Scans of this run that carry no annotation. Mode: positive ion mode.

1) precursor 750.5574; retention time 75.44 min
strong (>30%): 184.0559 390.3680 732.7077
medium (5-30%): 185.0845 283.3122 324.3504 364.3627 368.7140 387.4093 392.3788 395.3191 491.4382 519.6120 536.5968 564.8613 609.6721 626.6925 633.9517 639.1382 641.4979 661.6230 686.9044 690.7345 692.8188 718.9963 733.4510 734.1354
weak (<5%): 352.2620

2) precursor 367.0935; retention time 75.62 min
strong (>30%): 109.1006 120.9539 177.0873 223.2152 349.2598 349.3087 363.1765

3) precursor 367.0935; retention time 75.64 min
strong (>30%): 309.0554 349.3866
medium (5-30%): 307.3181 325.2772 331.3544 340.1994
weak (<5%): 123.1172 137.0913 185.2173 209.1646 241.2715 321.3694 322.1936 338.8041 346.1567 350.3216 358.3624

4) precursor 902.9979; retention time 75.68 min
strong (>30%): 590.8278 885.2212 886.1832
medium (5-30%): 591.9303 603.7608 646.9349 647.9524

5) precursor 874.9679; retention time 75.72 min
strong (>30%): 815.8045 857.0081 858.1054
medium (5-30%): 562.8848 563.9594 575.6589 577.7581 590.8928 591.9160 595.8748 601.8505 603.4832 618.8796 619.8939 790.8279 816.8948 840.0419
weak (<5%): 437.5079 567.7122 594.1019 637.8067 646.9679 691.7649 733.8661 813.8384 823.3124 845.9317 865.7908

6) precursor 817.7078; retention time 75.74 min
strong (>30%): 183.9577 799.7723
medium (5-30%): 184.9442 186.0305
weak (<5%): 757.8584 800.7687

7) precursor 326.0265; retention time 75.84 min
strong (>30%): 224.9791 266.0057 266.9897
medium (5-30%): 223.9783
weak (<5%): 222.9939

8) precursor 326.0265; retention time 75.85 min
strong (>30%): 266.0828 267.1737 309.3589
medium (5-30%): 85.0881 139.0783 157.0757 181.1294 182.0917 184.9240 207.1735 211.2685 212.2359 226.2569 228.1189 268.2046 279.3483 283.1900 284.2384 290.3346 291.2539 317.0160
weak (<5%): 133.0816 138.0876 154.1180 156.1382 161.0834 178.1976 250.2787

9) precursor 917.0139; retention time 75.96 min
strong (>30%): 898.8466 899.9818
medium (5-30%): 594.6633 608.8391 632.7656 671.3475 733.9725 831.6334 856.7547 857.7247 858.7188 880.1383 882.0551 908.7874
weak (<5%): 325.3770 514.4959 563.7054 604.9420 647.7879 717.7881 734.7256 757.4654 827.9478 838.5254 846.6122 863.8826 883.1077 885.1335

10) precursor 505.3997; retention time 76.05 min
strong (>30%): 487.5189
medium (5-30%): 137.1169 351.3956 429.3208 432.5121 443.4768 445.4095 446.3448 447.2848 488.4577 489.4324 497.3062
weak (<5%): 223.7636 239.2892 245.2928 270.1801 272.2568 281.0202 291.9495 295.2449 310.2039 372.3279 408.4592 425.3565 428.4123 462.5003 463.3611 496.4385

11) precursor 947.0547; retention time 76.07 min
strong (>30%): 930.0073 947.0591
medium (5-30%): 284.2563 435.3810 603.7668 608.8528 639.4586 645.8773 666.4414 675.7731 692.7882 709.0182 719.8677 744.7871 773.0108 784.4166 785.7348 805.4177 861.8769 862.7459 887.0500 887.7527 888.7004 928.7646 931.0869
weak (<5%): 575.6368 613.6219 921.0908

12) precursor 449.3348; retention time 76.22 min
strong (>30%): 141.1140 290.2000 291.2114 431.4868
medium (5-30%): 86.1052 99.0385 142.0772 143.1534 289.1985 308.2754 309.3116 361.4052 389.3172 391.1995 432.4551 433.0930
weak (<5%): 100.1092 137.0775 149.0791 150.0242 169.1631 197.1899 265.2766 281.3409 343.6628 387.4621 392.1056 413.4133

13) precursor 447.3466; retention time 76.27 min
strong (>30%): 141.0754 289.0780 307.1880
medium (5-30%): 85.0288 99.0233 148.9529
weak (<5%): 429.4276 431.2436

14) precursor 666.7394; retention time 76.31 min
strong (>30%): 352.3940 353.3972 647.7257 666.7396
medium (5-30%): 339.3817 354.4002 356.3886 357.3918 648.7299
weak (<5%): 338.3781

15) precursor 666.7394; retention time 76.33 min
strong (>30%): 647.8809 648.8763

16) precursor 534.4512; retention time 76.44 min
strong (>30%): 516.5220 517.5786
medium (5-30%): 179.1504 283.1701 313.1520 394.1848 403.3717 428.4307 429.4733 433.7265 439.3479 449.3943 458.4910 460.7299 461.3328 471.1485 474.5748 475.5764 476.4174 499.4850 525.4590 526.9155
weak (<5%): 194.1619 217.0639 405.2393 417.2840 421.4815 470.5057

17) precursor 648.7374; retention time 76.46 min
strong (>30%): 648.7361
weak (<5%): 340.3939

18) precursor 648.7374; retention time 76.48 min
strong (>30%): 630.7330

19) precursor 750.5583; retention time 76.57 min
strong (>30%): 184.0732
medium (5-30%): 185.0769 186.0781 338.3794 339.3799 361.2762
weak (<5%): 95.9506 112.8667 156.9461 198.0117 327.2707 362.2245 479.0712 520.3997 525.8774 578.5403 594.2928 748.5715 748.8158

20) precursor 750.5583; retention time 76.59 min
strong (>30%): 184.0836 302.2903 364.4393 390.3823 626.7070 732.8856
medium (5-30%): 185.1105 283.2893 361.3283 381.4577 392.4705 410.4018 430.3420 439.5103 577.8246 588.8146 606.4406 609.6171 661.8969 663.6719 690.1836 692.8994 706.9528 707.7392 714.8080 715.6074 732.0573 733.9903

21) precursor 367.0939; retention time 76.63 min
strong (>30%): 309.1098 349.3625
medium (5-30%): 307.2741 308.3531 311.3138 325.2361 340.1546 350.4033
weak (<5%): 97.1084 138.1356 167.1353 175.1568 191.2112 239.2779 259.2598 293.1035

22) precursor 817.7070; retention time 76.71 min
strong (>30%): 183.9965 799.8782
medium (5-30%): 185.0604 186.1251 795.0712 800.9122
weak (<5%): 694.1126 757.3949 758.6148 796.0920

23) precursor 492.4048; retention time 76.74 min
strong (>30%): 447.4903 474.4640
medium (5-30%): 200.1935 270.3137 306.8785 376.2824 378.4309 380.3167 408.3898 432.3477 446.8164 456.5392 457.4780 475.3971 483.4077 484.3125
weak (<5%): 149.0975 193.9271 300.3394 305.2742 323.2966 325.1954 337.3501 358.2254 395.4524 405.0505 430.9367 434.3592

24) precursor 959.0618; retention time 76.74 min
strong (>30%): 959.0606
medium (5-30%): 646.7227
weak (<5%): 120.1373 434.7222 647.7280 650.7176 655.2644 671.2873 941.0493 942.0557 951.7921

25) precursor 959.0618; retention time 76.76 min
strong (>30%): 646.9346 647.9185 941.1537 942.1807
weak (<5%): 650.8543 899.9296 900.8627

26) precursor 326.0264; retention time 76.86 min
strong (>30%): 266.0414 267.1925 308.2760 309.3030
medium (5-30%): 123.0131 125.0746 132.0522 141.0619 179.1800 181.0123 182.0164 183.1877 211.8776 213.0996 225.9342 232.1043 240.1863 251.1274 261.1896 264.2774 268.0977 282.2614 284.2077 289.3586 291.3609 298.3454 310.1784
weak (<5%): 269.1760

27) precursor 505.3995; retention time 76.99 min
strong (>30%): 447.3061 487.5471
medium (5-30%): 97.0951 173.0895 195.0661 281.3333 307.2796 311.3152 313.3060 367.3115 376.1409 389.2003 417.2066 424.1959 429.4164 444.9697 445.6647 446.3902 448.3299 462.1325 469.3935 476.5415 486.8844 488.3720 496.9521
weak (<5%): 195.9661 402.3710 460.5286

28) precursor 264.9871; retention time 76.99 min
strong (>30%): 222.9771 223.9784 224.9791 264.9867
medium (5-30%): 221.9930
weak (<5%): 132.1387 133.1414 207.0032 207.9754 241.9867 247.9717

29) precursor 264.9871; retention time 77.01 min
strong (>30%): 132.1311 133.0579 247.2764
medium (5-30%): 134.1107 149.0523 151.1738 153.0065 181.1222 189.1711 189.9982 191.2297 206.9776 219.1512 237.1980 246.2361
weak (<5%): 100.0849 109.0118 113.1352 119.1314 159.0232 161.1339 163.1835 165.2050 204.2072 206.1559 218.1425 223.2358 248.1125

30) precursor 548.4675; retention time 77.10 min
strong (>30%): 475.5010 490.3384 530.5546 531.4819 539.9567
medium (5-30%): 163.0899 171.0720 298.7531 305.2433 306.2771 334.3791 358.4143 383.3675 418.3273 419.3477 429.9844 460.2827 461.4209 469.4278 471.3479 476.9206 487.4631 488.2800 489.2954 491.3403 503.2956 506.9260 540.6101

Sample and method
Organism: Homo sapiens
Mass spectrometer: LTQ Orbitrap Velos
Preparation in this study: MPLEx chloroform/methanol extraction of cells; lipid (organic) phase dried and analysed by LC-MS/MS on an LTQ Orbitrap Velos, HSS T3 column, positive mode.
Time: 0 h
Treatment: mock infection (no virus)
Method: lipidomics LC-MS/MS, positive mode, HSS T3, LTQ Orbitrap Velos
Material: primary lung fibroblasts
Data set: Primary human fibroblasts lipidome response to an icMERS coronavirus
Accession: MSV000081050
